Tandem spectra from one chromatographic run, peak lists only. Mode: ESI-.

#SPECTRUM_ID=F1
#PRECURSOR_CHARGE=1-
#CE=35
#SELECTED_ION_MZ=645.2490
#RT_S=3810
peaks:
• 315.3397;1
• 522.1212;1
• 528.3647;3
• 569.3048;18
• 570.3047;72
• 601.8964;2
• 602.5165;1
• 613.3403;27
• 614.3024;100
• 628.4448;1

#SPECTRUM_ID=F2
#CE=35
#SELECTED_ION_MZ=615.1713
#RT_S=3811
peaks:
• 187.0968;2
• 235.2145;8
• 254.9681;3
• 272.9754;3
• 295.2542;2
• 307.1208;16
• 324.9978;11
• 328.9094;4
• 349.2203;4
• 389.2576;7
• 410.8938;2
• 425.1496;9
• 427.2256;44
• 435.2522;2
• 451.3038;37
• 463.1699;2
• 469.1776;100
• 471.2294;88
• 475.2738;2
• 489.2567;3
• 494.5695;4
• 495.6847;7
• 499.6727;2
• 509.3332;17
• 513.1979;38
• 526.5031;3
• 529.4309;2
• 542.3765;4
• 553.2625;29
• 568.7647;2
• 569.4081;4
• 570.3952;12
• 571.2382;39
• 585.4058;4
• 586.2824;9
• 597.2819;11

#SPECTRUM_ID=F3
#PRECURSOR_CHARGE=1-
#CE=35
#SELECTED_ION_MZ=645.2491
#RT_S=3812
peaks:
• 528.2828;1
• 569.3140;21
• 570.4413;58
• 572.4886;2
• 601.6633;3
• 602.4930;3
• 613.3506;48
• 614.3229;100
• 627.9070;2

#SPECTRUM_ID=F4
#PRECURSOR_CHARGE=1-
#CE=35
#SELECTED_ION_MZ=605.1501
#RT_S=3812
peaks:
• 269.1061;100
• 311.2075;8
• 423.4610;2
• 443.1915;8
• 455.1486;3
• 473.2060;38
• 519.0833;1
• 543.2505;2
• 545.3386;38
• 559.5610;1
• 560.4465;3
• 561.5169;4
• 563.2211;81
• 564.2410;1
• 569.1863;9
• 587.2858;8

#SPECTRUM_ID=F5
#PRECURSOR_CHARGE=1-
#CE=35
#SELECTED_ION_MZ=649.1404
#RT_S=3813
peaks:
• 377.3080;3
• 424.0635;4
• 428.3581;7
• 461.4542;3
• 468.1483;4
• 472.3294;4
• 473.4515;4
• 479.7407;4
• 491.2401;12
• 492.2681;15
• 496.3942;3
• 498.2646;3
• 517.7648;5
• 519.4157;3
• 530.6345;3
• 539.1046;3
• 557.2403;3
• 570.8939;8
• 587.8389;3
• 588.5344;9
• 595.5090;3
• 604.4086;8
• 605.3378;23
• 606.3829;100
• 614.3374;5
• 615.8932;6
• 617.2654;10
• 618.1094;6
• 620.3963;8
• 623.1334;6
• 626.9277;4
• 627.6348;3
• 628.3089;6
• 631.3493;41
• 632.1791;96
• 632.9550;3

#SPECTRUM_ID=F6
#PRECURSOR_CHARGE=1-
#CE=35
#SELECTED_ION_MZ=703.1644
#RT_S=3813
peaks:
• 319.1436;1
• 451.3129;7
• 503.2545;1
• 559.6498;4
• 564.2829;1
• 572.3988;1
• 580.3978;1
• 615.2580;3
• 617.2943;9
• 627.3869;2
• 630.9223;1
• 635.3803;1
• 641.4871;1
• 656.9318;2
• 658.4739;2
• 659.2462;100
• 667.1334;1
• 671.4223;3
• 684.5889;2
• 685.2923;2

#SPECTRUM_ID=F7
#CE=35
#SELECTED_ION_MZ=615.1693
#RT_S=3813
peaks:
• 202.8722;5
• 289.1774;5
• 307.2051;21
• 310.0767;4
• 325.1402;5
• 349.0270;13
• 350.1509;5
• 367.0429;3
• 389.2021;5
• 425.2903;12
• 427.2491;46
• 431.3970;6
• 445.4715;4
• 447.2233;3
• 451.2375;30
• 453.2240;5
• 469.1912;92
• 471.1240;100
• 495.2798;4
• 509.4341;19
• 513.2759;20
• 525.4072;4
• 543.1685;4
• 551.3765;4
• 553.3111;26
• 557.4405;3
• 570.6548;17
• 571.4225;18
• 573.3726;6
• 579.0972;6
• 586.4713;13
• 587.3576;4
• 595.6136;5
• 596.3645;4
• 597.4661;9
• 599.4935;7

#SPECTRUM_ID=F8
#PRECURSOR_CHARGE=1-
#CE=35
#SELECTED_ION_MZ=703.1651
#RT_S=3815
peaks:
• 451.3341;7
• 504.4880;2
• 587.4036;1
• 615.2262;4
• 617.2297;9
• 631.1251;1
• 643.9988;2
• 659.1118;100
• 664.9977;1
• 667.4823;1
• 685.4080;2
• 688.0911;1

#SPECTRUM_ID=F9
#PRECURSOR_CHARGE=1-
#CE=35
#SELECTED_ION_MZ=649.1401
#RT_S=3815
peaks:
• 267.1674;2
• 306.1536;4
• 326.3754;3
• 341.3414;9
• 369.3881;3
• 375.9744;6
• 460.3115;3
• 464.1567;4
• 471.3729;4
• 472.2737;4
• 491.5156;15
• 492.3844;2
• 511.2783;3
• 525.3990;3
• 530.2838;6
• 537.4965;2
• 540.4152;3
• 547.2769;4
• 561.4439;3
• 563.3942;6
• 573.4816;7
• 574.4892;2
• 576.4553;5
• 577.2159;5
• 587.4310;3
• 599.5020;4
• 600.2664;3
• 604.2563;9
• 605.5728;54
• 606.3012;100
• 614.2789;9
• 617.3296;11
• 618.2102;14
• 621.0471;5
• 631.3903;59
• 632.2221;52

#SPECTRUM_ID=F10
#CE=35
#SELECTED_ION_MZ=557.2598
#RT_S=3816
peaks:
• 349.2972;2
• 471.2571;2
• 511.2534;7
• 513.2025;100
• 539.2477;2

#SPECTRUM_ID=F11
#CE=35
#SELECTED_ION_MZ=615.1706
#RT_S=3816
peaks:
• 205.0807;2
• 215.1558;3
• 235.2365;4
• 241.1657;4
• 242.9268;2
• 245.1101;3
• 253.2209;6
• 307.1955;9
• 325.2437;7
• 343.4134;8
• 349.3430;12
• 395.1933;7
• 425.3044;15
• 427.1868;65
• 450.7541;11
• 451.4053;39
• 469.2025;100
• 471.1742;84
• 481.3143;6
• 492.2802;7
• 495.0904;3
• 509.3442;13
• 513.2359;17
• 537.1353;3
• 542.6744;4
• 543.4686;3
• 553.2203;18
• 555.4590;3
• 569.1414;5
• 570.5027;17
• 571.4295;46
• 578.5706;5
• 579.3677;5
• 583.2163;5
• 596.7631;8
• 597.5199;11

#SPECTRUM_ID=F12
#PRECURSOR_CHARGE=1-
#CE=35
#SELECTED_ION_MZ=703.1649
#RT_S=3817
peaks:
• 451.2834;8
• 558.6660;1
• 559.5009;1
• 600.5328;1
• 614.4830;1
• 615.4807;1
• 617.1577;5
• 659.1510;100
• 684.8521;2

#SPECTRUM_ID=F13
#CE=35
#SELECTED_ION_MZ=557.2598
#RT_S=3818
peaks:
• 471.2552;3
• 511.2435;9
• 513.1821;100

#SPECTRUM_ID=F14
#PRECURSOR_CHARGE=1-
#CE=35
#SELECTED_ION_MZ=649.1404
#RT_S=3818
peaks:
• 226.2749;3
• 254.0723;4
• 277.0367;6
• 319.1915;4
• 359.3442;2
• 446.0228;3
• 467.4548;7
• 472.3374;20
• 477.2310;5
• 486.1837;4
• 491.4682;3
• 492.1783;16
• 500.9722;4
• 513.4600;11
• 516.2079;3
• 539.2354;4
• 540.2972;7
• 546.3203;4
• 561.6475;4
• 563.4157;2
• 570.4268;6
• 571.6464;4
• 573.4938;5
• 587.3805;4
• 588.4971;19
• 589.5383;6
• 596.7438;7
• 603.5774;4
• 605.2812;56
• 606.4053;100
• 607.7023;4
• 617.3745;11
• 618.2670;10
• 631.2974;45
• 632.3672;58
• 640.9686;4

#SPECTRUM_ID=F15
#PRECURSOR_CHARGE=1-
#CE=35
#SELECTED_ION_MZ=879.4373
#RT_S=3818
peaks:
• 301.1057;2
• 507.4131;2
• 508.3912;2
• 525.5189;2
• 535.0905;4
• 632.5373;7
• 638.9614;3
• 643.1998;1
• 644.0064;2
• 645.0629;2
• 674.6621;5
• 696.3172;2
• 705.2415;11
• 706.5024;1
• 742.8196;7
• 760.3068;5
• 767.6507;2
• 782.2794;5
• 783.2581;8
• 792.5771;3
• 820.7762;2
• 826.5443;3
• 834.2843;1
• 836.4710;100
• 843.6933;3
• 853.2727;2
• 856.7195;10
• 862.5504;3
• 864.1341;7
• 867.4346;4

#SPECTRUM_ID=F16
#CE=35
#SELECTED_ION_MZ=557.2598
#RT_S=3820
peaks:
• 349.1953;2
• 469.3571;1
• 471.1388;3
• 511.2297;9
• 513.1870;100

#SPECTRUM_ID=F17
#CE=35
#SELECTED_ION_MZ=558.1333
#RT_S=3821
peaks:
• 275.1967;1
• 337.2092;1
• 350.2470;2
• 406.3591;1
• 433.3000;1
• 452.4371;1
• 472.1796;4
• 511.5901;5
• 512.4609;3
• 513.3659;10
• 514.2002;100
• 539.6761;5
• 541.2399;2

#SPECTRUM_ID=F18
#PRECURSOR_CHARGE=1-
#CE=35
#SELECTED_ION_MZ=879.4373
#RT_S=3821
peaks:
• 287.3273;4
• 309.1642;5
• 447.4345;16
• 485.3250;8
• 538.5814;4
• 597.3189;8
• 605.1822;16
• 631.5296;20
• 632.5499;37
• 642.0042;6
• 674.5681;4
• 718.3183;2
• 734.6263;3
• 762.2601;9
• 776.2261;2
• 791.6422;5
• 808.7141;23
• 811.9560;1
• 817.2208;6
• 821.6401;2
• 834.3619;2
• 835.4676;100
• 836.5153;91
• 844.6386;11
• 847.8813;4
• 848.7733;9
• 853.6473;4
• 858.4722;31
• 863.0403;7
• 866.9870;5

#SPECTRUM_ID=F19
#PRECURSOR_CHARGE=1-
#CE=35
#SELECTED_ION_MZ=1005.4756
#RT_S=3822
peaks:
• 290.9790;1
• 308.1649;19
• 309.1359;100
• 563.3680;5
• 575.1187;1
• 605.0920;2
• 640.6428;2
• 653.4238;2
• 665.4315;4
• 669.4514;3
• 672.4052;1
• 702.0365;6
• 875.3785;4
• 917.3650;45
• 919.2800;3
• 928.8763;4
• 943.6527;1
• 955.0210;1
• 961.0967;16
• 961.7366;2
• 973.6780;4
• 986.0281;2
• 987.2954;36

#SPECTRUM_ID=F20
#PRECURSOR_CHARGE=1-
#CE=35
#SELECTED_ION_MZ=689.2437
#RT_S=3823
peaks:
• 545.2427;100
• 563.3073;4
• 642.6645;1
• 645.3016;1
• 671.4677;1

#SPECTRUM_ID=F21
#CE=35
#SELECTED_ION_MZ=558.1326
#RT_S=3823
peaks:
• 299.1095;1
• 424.4899;2
• 472.2983;3
• 496.3030;2
• 511.4119;7
• 512.3898;6
• 514.1724;100
• 515.1236;2
• 523.2740;1
• 527.1183;1
• 528.8450;2
• 539.9133;3
• 540.5612;2

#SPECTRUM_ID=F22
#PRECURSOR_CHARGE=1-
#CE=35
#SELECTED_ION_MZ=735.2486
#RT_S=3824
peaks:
• 323.1268;15
• 405.0729;11
• 427.3342;5
• 451.2054;12
• 471.1384;11
• 527.5817;8
• 535.6409;5
• 536.5353;11
• 545.3988;14
• 571.2962;8
• 587.2962;4
• 591.4876;4
• 593.2882;6
• 601.3382;5
• 609.4121;4
• 615.5980;10
• 629.4946;13
• 633.1675;3
• 642.8859;12
• 647.4389;55
• 651.0825;7
• 663.0452;8
• 669.1884;3
• 673.5230;6
• 675.2407;4
• 678.9425;8
• 681.5991;4
• 691.5048;100
• 693.6337;3
• 696.6804;5
• 699.2664;10
• 703.3441;9
• 705.2698;4
• 717.2833;30
• 725.9692;13
• 728.0633;7

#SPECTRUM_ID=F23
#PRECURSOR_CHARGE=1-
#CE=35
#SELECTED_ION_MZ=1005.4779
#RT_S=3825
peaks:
• 290.9243;1
• 308.0343;16
• 309.1634;100
• 353.2849;3
• 364.4147;2
• 563.4490;3
• 669.4142;3
• 680.4637;2
• 703.1261;1
• 855.3385;2
• 861.4264;2
• 872.2101;3
• 894.9067;4
• 917.2938;37
• 921.4012;5
• 935.3555;3
• 943.2606;2
• 961.3066;14
• 969.3857;3
• 977.4858;2
• 985.9949;9
• 987.3992;41

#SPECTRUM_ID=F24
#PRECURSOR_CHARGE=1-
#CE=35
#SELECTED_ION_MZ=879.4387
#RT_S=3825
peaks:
• 296.0051;5
• 423.3212;5
• 474.2976;3
• 527.2344;1
• 530.4188;2
• 617.3048;3
• 625.1282;2
• 631.4767;29
• 645.5723;4
• 659.1628;1
• 674.7167;5
• 686.7516;2
• 698.3359;1
• 703.8127;1
• 727.1172;4
• 731.6755;1
• 764.7681;2
• 791.2441;1
• 797.5685;5
• 832.4625;4
• 834.3503;7
• 835.4966;100
• 841.0427;2
• 856.7857;4
• 861.2744;18
• 861.8797;5

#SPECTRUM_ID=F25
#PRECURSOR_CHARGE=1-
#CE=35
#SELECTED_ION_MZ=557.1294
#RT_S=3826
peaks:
• 241.0284;3
• 242.2089;2
• 244.9755;2
• 349.2988;1
• 433.8475;1
• 462.3559;1
• 466.3385;2
• 470.2766;3
• 472.2087;4
• 495.8266;2
• 512.3729;3
• 513.1861;7
• 514.2311;100
• 521.3631;1
• 528.1590;1

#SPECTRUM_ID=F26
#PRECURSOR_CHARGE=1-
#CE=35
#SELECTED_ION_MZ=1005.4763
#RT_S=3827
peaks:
• 291.1970;4
• 309.1845;100
• 385.3640;3
• 471.3167;4
• 544.2747;6
• 547.2068;2
• 562.9948;3
• 593.8051;3
• 645.2114;5
• 659.3496;9
• 669.7922;3
• 739.6661;4
• 769.4191;2
• 795.3040;1
• 819.3334;5
• 821.5492;1
• 829.7080;2
• 917.4130;31
• 931.0205;9
• 933.2574;2
• 943.6455;6
• 959.2511;5
• 961.1277;14
• 973.2166;10
• 987.3191;24

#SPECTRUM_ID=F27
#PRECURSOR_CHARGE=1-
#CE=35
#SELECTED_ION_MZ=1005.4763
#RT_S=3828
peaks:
• 309.1971;100
• 310.1328;22
• 568.1368;3
• 588.1715;7
• 590.6842;3
• 636.2010;4
• 663.3939;6
• 695.6987;1
• 790.5487;3
• 817.7102;3
• 917.0399;5
• 918.2446;42
• 930.7065;3
• 943.7983;9
• 944.8545;8
• 959.6050;3
• 962.3195;31
• 986.3639;19
• 988.4974;57

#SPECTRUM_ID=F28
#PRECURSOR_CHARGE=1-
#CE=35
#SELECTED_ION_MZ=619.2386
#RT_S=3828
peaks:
• 209.0580;12
• 257.2705;6
• 280.2609;6
• 284.9725;10
• 301.0959;8
• 315.1679;7
• 387.2643;6
• 390.3348;6
• 391.4191;13
• 395.3405;10
• 409.1826;9
• 419.0721;11
• 422.3029;21
• 439.1480;7
• 443.7087;8
• 456.0280;7
• 466.2428;6
• 467.3445;6
• 481.1115;10
• 513.3046;7
• 523.4230;5
• 543.0131;5
• 545.3333;7
• 547.3649;6
• 559.3449;11
• 572.3228;10
• 572.9792;14
• 573.8029;9
• 575.2690;70
• 587.5703;15
• 588.1768;10
• 589.1325;6
• 591.4725;35
• 598.3643;16
• 601.3636;100
• 605.3641;9

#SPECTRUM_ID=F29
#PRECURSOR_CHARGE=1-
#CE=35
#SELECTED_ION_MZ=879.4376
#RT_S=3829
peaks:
• 545.5723;13
• 631.4684;19
• 673.7038;18
• 679.4172;11
• 687.2139;11
• 701.1869;7
• 745.4009;3
• 749.3978;15
• 793.6264;9
• 795.9589;33
• 801.4895;5
• 815.3218;5
• 817.4869;13
• 833.5843;35
• 835.0588;78
• 835.6612;100
• 856.6729;36
• 861.1834;49
• 861.8275;23

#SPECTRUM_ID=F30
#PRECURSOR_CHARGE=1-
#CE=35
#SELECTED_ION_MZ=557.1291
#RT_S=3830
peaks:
• 163.0541;1
• 349.2568;2
• 471.3225;2
• 495.5433;1
• 511.3050;2
• 513.1811;100
• 539.6276;1

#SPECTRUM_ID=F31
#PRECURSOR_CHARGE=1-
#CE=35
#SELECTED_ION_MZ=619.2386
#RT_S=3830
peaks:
• 277.2700;8
• 297.1804;9
• 300.1844;13
• 343.2313;17
• 359.2992;7
• 382.9962;12
• 393.1175;6
• 409.1204;19
• 411.3968;10
• 424.1425;6
• 424.7921;6
• 425.4191;9
• 436.0717;10
• 455.2034;8
• 457.5346;6
• 481.3933;8
• 487.2499;26
• 497.5790;20
• 502.9944;12
• 507.2661;18
• 543.4833;11
• 555.4197;13
• 556.7546;15
• 558.0478;27
• 573.2975;48
• 574.0818;13
• 575.2023;91
• 575.8497;25
• 577.3091;14
• 591.1819;12
• 592.3875;23
• 597.4717;14
• 601.0805;100
• 601.9752;19
• 605.1613;7
• 617.1052;14

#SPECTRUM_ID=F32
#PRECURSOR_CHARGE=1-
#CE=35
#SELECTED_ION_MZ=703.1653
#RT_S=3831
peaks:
• 326.1035;1
• 451.4359;2
• 452.3973;4
• 472.0896;1
• 587.2193;1
• 589.3668;1
• 600.3521;2
• 617.1649;3
• 618.1971;4
• 628.4265;1
• 643.3992;1
• 658.6575;5
• 659.9888;100
• 671.7916;2
• 681.6320;1
• 686.5826;4

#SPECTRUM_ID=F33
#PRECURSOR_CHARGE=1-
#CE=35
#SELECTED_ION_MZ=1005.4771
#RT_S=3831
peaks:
• 290.9037;7
• 308.9766;100
• 310.0502;34
• 513.2582;2
• 515.1608;6
• 562.3799;8
• 649.0237;17
• 654.0348;11
• 673.1880;5
• 769.4629;9
• 797.3430;7
• 872.1765;5
• 888.9916;6
• 917.4492;9
• 918.5299;10
• 920.7931;5
• 929.8658;11
• 943.2408;4
• 944.3517;17
• 959.7867;7
• 962.1290;2
• 963.2729;6
• 987.5938;12
• 988.8358;11

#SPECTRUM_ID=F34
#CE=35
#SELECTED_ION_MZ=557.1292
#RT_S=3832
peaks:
• 241.0831;1
• 349.2342;2
• 471.2797;3
• 511.0511;1
• 513.1890;100
• 539.0837;1

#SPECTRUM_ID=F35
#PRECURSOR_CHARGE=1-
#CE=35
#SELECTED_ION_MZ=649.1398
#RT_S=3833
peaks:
• 379.4254;1
• 503.6122;1
• 515.4631;1
• 524.3138;2
• 555.3666;2
• 572.5403;2
• 577.7850;1
• 595.3539;2
• 603.7014;2
• 605.2308;100
• 616.4266;9
• 618.7914;1
• 630.4435;4
• 631.4525;8

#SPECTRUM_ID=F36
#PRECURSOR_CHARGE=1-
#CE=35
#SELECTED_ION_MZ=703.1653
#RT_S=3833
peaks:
• 452.2718;1
• 515.3265;1
• 619.1823;3
• 631.6296;1
• 643.3515;2
• 657.2703;1
• 659.8391;6
• 661.2973;100
• 669.3636;1
• 673.3173;2
• 687.3907;2

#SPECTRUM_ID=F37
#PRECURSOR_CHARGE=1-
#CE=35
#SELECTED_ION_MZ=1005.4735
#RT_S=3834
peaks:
• 307.9737;12
• 309.2155;100
• 310.2130;22
• 564.5890;3
• 588.1514;6
• 678.0231;17
• 724.6935;12
• 788.4126;7
• 805.7651;6
• 843.2416;15
• 848.5251;2
• 858.1012;28
• 868.6331;6
• 876.4725;5
• 918.6100;6
• 942.2048;10
• 944.6703;32
• 962.4004;14
• 970.8778;13
• 974.2672;4
• 983.3546;21
• 986.0414;19
• 987.5511;29
• 988.4487;24

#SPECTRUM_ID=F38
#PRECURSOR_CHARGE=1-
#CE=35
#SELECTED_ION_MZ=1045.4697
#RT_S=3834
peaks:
• 417.3630;16
• 545.7471;35
• 887.4219;9
• 905.4506;48
• 919.4167;8
• 920.0492;7
• 954.8899;54
• 961.5632;18
• 970.9624;8
• 973.3787;42
• 982.5323;100
• 1005.4897;29

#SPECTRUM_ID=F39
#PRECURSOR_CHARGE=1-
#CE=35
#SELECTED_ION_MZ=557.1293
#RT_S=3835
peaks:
• 349.2448;2
• 471.2463;3
• 513.2929;100
• 539.4235;3

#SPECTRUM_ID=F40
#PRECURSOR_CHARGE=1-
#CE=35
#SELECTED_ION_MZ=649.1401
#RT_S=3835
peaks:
• 370.3511;1
• 427.2543;2
• 491.3125;2
• 509.5048;1
• 522.7552;2
• 524.2505;1
• 543.3094;1
• 555.5531;2
• 572.2388;3
• 573.4510;2
• 577.4365;2
• 587.4621;3
• 603.2317;1
• 605.3098;100
• 616.3090;11
• 617.4297;3
• 619.0201;1
• 630.3767;3
• 631.2199;6

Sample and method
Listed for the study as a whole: Petroselinum crispum, blank sample
Acquired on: LTQ-FT (Thermo Fisher Scientific)
This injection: tissue: shoot; treatment: cultivation shelf grown, 15N labeled; organism: Petroselinum crispum
Title: LC-MS analysis of parsley
